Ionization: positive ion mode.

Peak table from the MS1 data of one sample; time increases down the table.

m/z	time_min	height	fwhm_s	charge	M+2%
183.973	15.22	4.2e1	8	-	-
529.453	15.23	1.6e2	6	-	-
455.439	15.23	1.3e2	3	-	-
595.600	15.23	1.1e2	15	-	-
617.583	15.23	9.7e1	8	-	-
515.437	15.23	9.5e1	9	-	-
587.540	15.23	9.5e1	3	-	-
624.651	15.23	9.4e1	5	-	-
664.658	15.23	8.9e1	8	-	-
115.971	15.23	8.3e1	41	-	-
394.349	15.23	7.7e1	7	-	-
419.342	15.23	7.2e1	20	-	-
165.997	15.23	7.0e1	52	-	-
458.470	15.23	6.6e1	8	-	-
383.220	15.23	6.4e1	7	-	-
407.349	15.23	6.1e1	7	-	-
458.375	15.23	5.4e1	5	-	-
156.998	15.23	5.1e1	36	-	-
384.367	15.23	4.4e1	10	-	-
377.313	15.23	4.2e1	3	-	-
469.461	15.24	1.8e2	32	-	-
186.987	15.24	1.7e2	43	-	-
589.540	15.24	1.4e2	4	-	-
503.442	15.24	1.2e2	25	-	-
451.409	15.24	1.1e2	38	-	-
658.506	15.24	8.9e1	6	-	-
446.376	15.24	8.6e1	20	-	-
420.358	15.24	8.5e1	7	-	-
459.374	15.24	8.0e1	10	-	-
379.309	15.24	6.5e1	15	-	-
419.335	15.24	6.4e1	6	-	-
655.600	15.24	6.1e1	5	-	-
651.653	15.24	6.1e1	6	-	-
666.586	15.24	5.0e1	8	-	-
686.527	15.24	4.3e1	4	-	-
573.509	15.25	1.4e2	8	-	-
440.356	15.25	1.1e2	5	-	-
142.995	15.25	6.3e1	4	-	-
444.361	15.25	5.2e1	8	-	-
351.279	15.25	4.8e1	12	-	-
